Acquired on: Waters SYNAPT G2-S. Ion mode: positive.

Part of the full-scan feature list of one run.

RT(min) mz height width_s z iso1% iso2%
1.98 130.050 8.6e3 17 - - -
1.98 199.022 8.2e3 17 - - -
1.98 181.072 7.1e3 12 - - -
1.98 297.092 6.4e3 25 - - -
1.98 344.207 4.8e3 24 - - -
1.98 202.047 4.6e3 17 - - -
1.98 326.133 4.4e3 20 - - -
1.98 116.071 4.3e3 33 - - -
1.98 156.077 2.9e3 37 - - -
1.98 157.084 2.6e3 24 - - -
1.98 172.098 2.4e3 20 - - -
1.98 189.125 1.6e3 29 - - -
2.03 188.071 1.2e5 16 - - -
2.03 146.060 5.4e4 16 1 11 -
2.03 399.126 5.0e4 16 1 16 -
2.03 385.146 4.9e4 16 1 16 -
2.03 120.045 2.2e4 16 - - -
2.03 144.081 1.8e4 17 - - -
2.03 118.065 1.7e4 16 - - -
2.03 309.142 1.1e4 20 - - -
2.03 235.108 1.1e4 12 - - -
2.03 387.161 8.4e3 20 - - -
2.03 255.084 6.4e3 24 - - -
2.03 211.058 5.6e3 16 - - -
2.03 134.060 5.2e3 34 - - -
2.03 343.099 5.2e3 16 - - -
2.03 207.065 4.3e3 44 - - -
2.03 209.115 3.2e3 24 - - -
2.03 165.091 2.8e3 41 - - -
2.03 196.095 2.7e3 24 - - -
2.03 212.090 2.7e3 33 - - -
2.03 183.113 2.6e3 12 - - -
2.03 211.108 2.4e3 25 - - -
2.03 341.122 2.2e3 20 - - -
2.03 115.055 2.2e3 37 - - -
2.03 194.080 1.8e3 24 - - -
2.03 160.076 1.7e3 37 - - -
2.12 333.116 4.4e5 33 - - -
2.12 153.055 7.6e4 17 - - -
2.12 317.120 4.1e4 20 - - -
2.12 125.060 3.2e4 25 - - -
2.12 338.087 2.8e4 16 - - -
2.12 177.055 2.2e4 17 - - -
2.12 162.055 1.4e4 25 1 10 -
2.12 427.193 1.3e4 13 - - -
2.12 346.222 8.2e3 25 - - -
2.12 237.074 6.4e3 20 - - -
2.12 197.129 5.2e3 17 - - -
2.12 360.069 5.1e3 29 - - -
2.12 151.075 4.7e3 17 - - -
2.12 241.105 4.6e3 29 - - -
2.12 105.070 4.5e3 20 - - -
2.12 327.142 4.5e3 13 - - -
2.12 165.055 4.1e3 32 - - -
2.12 425.141 3.7e3 25 - - -
2.12 215.089 3.3e3 24 - - -
2.12 427.156 2.9e3 32 - - -
2.12 119.049 2.7e3 32 - - -
2.12 441.172 2.5e3 24 - - -
2.12 193.048 2.5e3 34 - - -
2.12 210.113 2.5e3 37 - - -
2.12 167.071 2.4e3 62 - - -
2.12 236.092 1.7e3 24 - - -
2.17 363.163 1.5e6 24 - - -
2.17 377.142 5.8e5 17 - - -
2.17 383.131 2.0e4 12 - - -
2.17 103.039 9.6e3 20 - - -
2.17 133.086 7.2e3 22 - - -
2.17 217.097 5.4e3 12 - - -
2.17 235.117 5.4e3 29 - - -
2.17 207.100 4.3e3 37 - - -
2.17 191.092 3.2e3 20 - - -
2.17 423.125 3.2e3 29 - - -
2.17 109.065 3.0e3 25 - - -
2.17 325.127 2.9e3 29 - - -
2.17 311.147 2.6e3 42 - - -
2.17 185.117 2.2e3 37 - - -
2.17 211.131 1.9e3 25 - - -
2.17 371.132 1.8e3 37 - - -
2.17 403.156 1.8e3 37 - - -
2.17 121.065 1.5e3 44 - - -
2.17 121.101 1.4e3 77 - - -
2.17 445.163 1.4e3 29 - - -
2.26 393.209 5.7e5 29 - - -
2.26 407.188 5.6e5 17 - - -
2.26 395.094 1.3e5 17 - - -
2.26 219.063 3.7e4 24 - - -
2.26 137.060 2.0e4 17 - - -
2.26 179.071 1.3e4 20 - - -
2.26 439.157 1.3e4 20 - - -
2.26 381.115 7.9e3 20 1 23 -
2.26 263.102 6.9e3 12 - - -
2.26 177.112 4.9e3 17 - - -
2.26 197.080 4.6e3 24 - - -
2.26 433.150 4.6e3 17 - - -
2.26 255.102 3.9e3 20 - - -
2.26 152.071 3.7e3 25 - - -
2.26 149.060 3.7e3 29 - - -
2.26 231.063 3.3e3 29 - - -
2.26 149.096 3.1e3 17 - - -
2.26 205.123 2.9e3 24 - - -
2.26 133.102 2.7e3 25 - - -
2.26 119.086 2.5e3 74 - - -
2.26 343.138 2.3e3 37 - - -
2.26 161.097 2.2e3 29 - - -
2.26 163.075 1.7e3 62 - - -
2.26 151.112 1.6e3 32 - - -
2.26 189.091 1.6e3 29 - - -
2.31 287.100 1.1e6 12 - - -
2.31 130.050 9.4e5 12 - - -
2.31 265.117 5.7e5 12 - - -
2.31 136.076 1.2e5 17 - - -
2.31 129.066 1.2e5 12 - - -
2.31 247.108 9.2e4 20 - - -
2.31 147.077 6.9e4 12 - - -
2.31 243.134 4.8e4 12 - - -
2.31 330.191 8.9e3 17 - - -
2.31 340.176 8.4e3 17 - - -
2.31 152.034 2.8e3 34 - - -
2.31 174.055 2.0e3 20 - - -
2.31 158.060 1.7e3 44 - - -
2.31 441.135 1.4e3 15 - - -
2.40 118.066 1.3e5 15 - - -
2.40 467.188 6.6e4 20 - - -
2.40 105.034 6.4e4 12 - - -
2.40 397.110 1.5e4 12 - - -
2.40 123.044 1.4e4 24 - - -
2.40 267.122 8.5e3 20 - - -
2.40 437.235 6.1e3 17 - - -
2.40 225.124 3.7e3 25 - - -
2.40 309.132 3.2e3 20 - - -
2.40 164.071 2.7e3 53 - - -
2.40 249.112 1.4e3 42 - - -
2.45 177.055 1.8e4 17 - - -
2.45 229.105 5.0e3 15 - - -
2.45 156.102 4.8e3 36 - - -
2.45 147.044 3.5e3 45 - - -
2.45 285.129 3.2e3 20 - - -
2.45 326.196 3.0e3 29 - - -
2.45 425.177 2.6e3 65 - - -
2.45 443.187 2.6e3 20 - - -
2.45 359.131 2.2e3 49 - - -
2.45 167.107 1.9e3 54 - - -
2.45 247.131 1.7e3 20 - - -
2.45 365.120 1.6e3 37 - - -
2.45 209.080 1.6e3 37 - - -
2.45 247.100 1.6e3 24 - - -
2.51 283.115 4.4e4 42 - - -
2.51 316.212 1.9e3 33 - - -
2.51 311.183 1.8e3 15 - - -
2.59 302.196 2.3e4 17 1 18 -
2.59 146.060 1.5e4 12 - - -
2.59 367.136 1.1e4 20 - - -
2.59 235.131 5.3e3 17 - - -
2.59 239.089 5.0e3 25 - - -
2.59 135.117 4.0e3 17 - - -
2.59 191.106 3.6e3 20 - - -
2.59 273.095 3.2e3 33 - - -
2.59 335.073 3.0e3 20 - - -
2.59 269.135 2.0e3 33 - - -
2.65 135.044 7.5e4 20 - - -
2.65 369.151 5.3e4 17 1 18 -
2.65 225.110 2.8e4 17 1 11 -
2.65 107.049 6.0e3 17 - - -
2.65 153.055 2.4e3 17 - - -
2.65 180.102 2.3e3 37 - - -
2.65 193.121 2.2e3 44 - - -
2.65 107.086 1.7e3 49 - - -
2.65 247.093 1.5e3 28 - - -
2.73 294.170 1.8e4 17 - - -
2.73 374.084 1.2e4 17 - - -
2.73 328.212 1.2e4 17 - - -
2.73 134.061 5.7e3 28 - - -
2.73 260.186 3.9e3 37 - - -
2.73 387.125 3.6e3 17 - - -
2.73 170.060 2.5e3 17 - - -
2.73 334.091 2.4e3 17 - - -
2.73 273.131 2.1e3 12 - - -
2.79 451.192 6.2e3 17 - - -
2.79 177.128 5.2e3 28 - - -
2.79 330.227 5.1e3 17 - - -
2.79 429.211 5.0e3 20 - - -
2.79 411.200 3.5e3 15 - - -
2.79 133.065 3.1e3 17 - - -
2.79 236.173 2.8e3 20 - - -
2.79 217.159 1.9e3 17 - - -
2.79 251.125 1.6e3 70 - - -
2.87 317.120 3.8e3 15 - - -
2.87 211.144 3.0e3 28 - - -
2.87 239.125 2.8e3 33 - - -
2.87 193.086 1.7e3 28 - - -
2.93 581.255 5.8e3 37 - - -
2.93 265.105 2.8e3 28 - - -
2.93 421.147 1.8e3 28 - - -
2.93 201.125 1.5e3 57 - - -
2.99 279.132 1.7e5 15 - - -
2.99 257.150 1.4e5 15 - - -
2.99 272.186 5.9e4 15 - - -
2.99 130.050 1.8e4 15 - - -
2.99 344.207 1.7e4 15 1 19 -
2.99 301.114 1.1e4 28 - - -
2.99 397.110 9.2e3 23 - - -
2.99 221.079 7.9e3 20 - - -
2.99 427.193 7.8e3 15 - - -
2.99 137.060 7.8e3 12 - - -
2.99 129.066 7.2e3 15 - - -
2.99 147.078 7.1e3 15 - - -
2.99 111.081 3.4e3 28 - - -
2.99 163.076 2.7e3 15 - - -
2.99 175.148 2.5e3 24 - - -
2.99 123.044 1.9e3 23 - - -
2.99 307.116 1.9e3 20 - - -
2.99 305.186 1.8e3 12 - - -
2.99 194.118 1.6e3 15 - - -
3.07 239.089 2.6e4 16 - - -
3.07 294.170 8.9e3 16 - - -
3.07 399.125 7.1e3 16 - - -
3.07 223.094 3.7e3 16 - - -
3.07 217.159 3.2e3 16 - - -
3.07 227.126 3.2e3 20 - - -
3.07 343.137 2.5e3 35 - - -
3.07 483.146 2.4e3 15 - - -
3.07 140.069 2.0e3 96 - - -
3.07 135.081 1.8e3 33 - - -
3.07 427.156 1.7e3 32 - - -
3.12 451.193 6.6e3 16 1 30 -
3.12 235.170 5.3e3 16 - - -
3.12 151.075 3.5e3 40 - - -
3.12 120.081 2.4e3 21 - - -
3.12 123.081 2.0e3 16 - - -
3.12 209.079 1.7e3 21 - - -
3.12 316.212 1.4e3 21 - - -
3.20 345.152 9.0e4 13 - - -
3.20 367.135 6.8e3 16 1 18 -
3.20 291.132 5.6e3 16 - - -
3.20 425.140 2.9e3 25 - - -
3.20 407.127 2.9e3 16 - - -
3.20 209.116 2.1e3 56 - - -
3.26 191.070 5.1e3 33 - - -
3.26 269.149 2.9e3 21 - - -
3.26 107.049 2.4e3 16 - - -
3.26 248.089 2.2e3 32 - - -
3.26 153.055 1.9e3 12 - - -
3.26 260.089 1.9e3 21 - - -
3.26 449.177 1.7e3 23 - - -
3.34 272.186 1.0e4 20 - - -
3.34 130.066 3.9e3 15 - - -
3.34 295.095 3.2e3 16 - - -
3.34 118.066 2.1e3 15 - - -
3.34 273.168 1.6e3 20 - - -
3.34 146.060 1.4e3 16 - - -
3.40 287.147 5.2e3 16 - - -
3.40 387.162 4.4e3 20 1 20 -
3.40 473.198 3.7e3 16 - - -
3.40 453.208 2.2e3 73 - - -
3.46 454.207 2.9e3 20 - - -
3.46 165.091 1.7e3 12 - - -
3.46 203.070 1.5e3 15 - - -
3.46 229.141 1.5e3 25 - - -
3.53 221.079 2.2e4 16 - - -
3.53 181.086 1.7e4 28 - - -
3.53 135.081 1.0e4 16 - - -
3.53 237.044 7.1e3 20 - - -
3.53 346.222 6.9e3 20 - - -
3.53 293.147 6.1e3 36 - - -
3.53 163.076 3.5e3 20 - - -
3.53 235.169 2.0e3 16 - - -
3.53 136.076 1.8e3 25 - - -
3.53 371.169 1.5e3 16 - - -
3.53 117.070 1.5e3 25 - - -
3.59 225.110 7.4e3 16 - - -
3.59 462.232 5.7e3 23 1 28 -
3.59 411.198 5.6e3 16 1 21 -
3.59 305.186 3.7e3 28 - - -
3.67 115.055 1.1e4 16 - - -
3.67 385.146 8.8e3 16 1 18 -
3.73 471.218 2.6e3 20 - - -
3.73 359.131 2.6e3 16 1 16 -
3.73 133.102 1.7e3 16 - - -
3.73 255.120 1.5e3 25 - - -
3.73 191.144 1.4e3 25 - - -
3.81 130.065 7.0e3 23 - - -
3.81 302.196 6.2e3 20 - - -
3.81 267.121 5.2e3 28 - - -
3.86 383.130 3.6e4 16 1 17 -
3.86 207.101 4.0e3 16 - - -
3.86 305.186 3.5e3 16 - - -
3.86 473.198 2.9e3 20 1 27 -
3.92 103.054 1.7e4 15 - - -
3.92 483.146 1.3e4 23 1 25 6
3.92 425.143 6.3e3 16 1 19 -
3.92 481.130 3.2e3 20 - - -
3.92 443.154 2.5e3 20 - - -
3.92 343.137 2.5e3 15 - - -
3.92 118.065 2.4e3 15 - - -
3.92 233.116 2.2e3 20 - - -
3.92 497.124 1.8e3 25 - - -
4.00 185.115 3.7e3 12 - - -
4.00 397.146 3.1e3 20 - - -
4.06 311.146 1.7e3 20 - - -
4.06 377.084 1.5e3 23 - - -
4.19 211.094 7.9e3 16 - - -
4.19 161.060 4.6e3 13 - - -
4.19 265.105 4.5e3 16 - - -
4.19 331.172 3.5e3 16 - - -
4.19 209.048 1.8e3 36 - - -
4.19 133.065 1.7e3 28 - - -
4.19 454.206 1.6e3 20 - - -
4.19 431.132 1.5e3 23 - - -
4.27 509.162 6.7e3 25 - - -
4.27 197.081 5.5e3 12 - - -
4.27 451.193 2.0e3 15 - - -
4.33 397.146 2.3e3 25 - - -
4.39 130.066 1.1e5 23 - - -
4.39 409.147 2.4e3 20 - - -
4.47 369.152 9.3e5 13 1 15 -
4.47 293.147 4.2e5 17 - - -
4.47 271.165 1.5e5 17 - - -
4.47 311.149 7.6e4 17 - - -
4.47 130.050 3.0e4 17 - - -
4.47 385.124 2.8e4 17 - - -
4.47 135.117 2.0e4 13 - - -
4.47 391.134 1.8e4 17 1 19 3
4.47 129.066 1.6e4 17 - - -
4.47 193.120 1.3e4 17 - - -
4.47 107.086 1.3e4 13 - - -
4.47 125.097 1.1e4 17 1 12 -
4.47 247.133 1.0e4 28 - - -
4.47 275.128 8.9e3 13 - - -
4.47 283.154 8.3e3 20 - - -
4.47 328.212 7.1e3 17 - - -
4.47 315.129 6.0e3 17 - - -
4.47 253.155 4.8e3 17 - - -
4.47 329.159 4.3e3 20 - - -
4.47 231.138 3.4e3 20 - - -
4.47 118.065 3.3e3 17 - - -
4.47 105.070 3.1e3 16 - - -
4.47 219.138 2.7e3 23 - - -
4.47 263.067 2.6e3 28 - - -
4.47 199.022 2.6e3 25 - - -
4.47 123.081 2.3e3 28 - - -
4.47 185.024 2.3e3 17 - - -
4.47 267.121 2.2e3 36 - - -
4.47 163.112 2.1e3 25 - - -
4.47 141.018 2.0e3 21 - - -
4.47 201.127 1.8e3 13 - - -
4.47 409.183 1.7e3 23 - - -
4.47 203.107 1.6e3 28 - - -
4.53 429.172 6.5e4 12 - - -
4.53 221.076 1.6e4 16 - - -
4.53 445.145 6.5e3 16 1 14 -
4.53 149.133 5.5e3 16 - - -
4.53 203.071 4.6e3 13 - - -
4.53 253.141 3.7e3 28 - - -
4.53 172.976 3.1e3 16 - - -
4.53 195.138 2.8e3 12 - - -
4.53 451.154 2.2e3 33 - - -
4.53 177.128 2.1e3 20 - - -
4.53 145.102 2.0e3 20 - - -
4.53 223.133 2.0e3 25 - - -
4.53 159.117 1.7e3 20 - - -
4.53 405.084 1.6e3 28 - - -
4.66 227.125 2.4e3 21 - - -
4.66 218.928 1.5e3 135 - - -
4.66 151.922 1.4e3 84 - - -
4.74 293.138 9.7e3 20 - - -
4.74 286.201 5.6e3 12 - - -
4.80 113.964 3.2e3 249 - - -
4.86 328.212 5.3e3 12 - - -
4.86 165.090 2.4e3 24 - - -
4.86 125.987 1.5e3 298 - - -
4.94 137.988 4.3e3 225 - - -
4.94 379.099 3.1e3 16 - - -
4.94 163.075 2.3e3 24 - - -
4.94 121.065 2.0e3 23 - - -
4.94 411.162 1.5e3 16 - - -
4.99 330.228 9.1e3 12 - - -
5.07 369.151 1.7e4 16 1 16 -
5.07 180.102 4.7e3 20 - - -
5.07 452.191 3.4e3 16 - - -
5.07 209.117 1.9e3 13 - - -
5.07 391.134 1.8e3 20 - - -
5.07 276.160 1.7e3 20 - - -
5.07 311.149 1.4e3 16 - - -
5.13 303.086 1.4e4 20 1 18 -
5.13 267.120 1.3e4 16 1 13 -
5.13 501.099 4.6e3 24 1 26 -
5.13 305.186 4.0e3 36 1 17 -
5.13 181.086 1.7e3 24 - - -
5.26 195.912 4.8e3 92 - - -
5.26 357.199 2.6e3 20 - - -
5.26 268.910 2.3e3 84 - - -
5.26 461.104 2.1e3 12 - - -
5.32 190.933 2.4e3 101 1 18 -
5.32 233.078 2.0e3 23 - - -
5.32 126.972 1.5e3 232 - - -
5.40 286.201 7.9e5 13 1 14 -
5.40 227.128 2.5e4 13 - - -
5.40 407.163 5.4e3 23 - - -
5.40 297.167 1.7e3 16 - - -
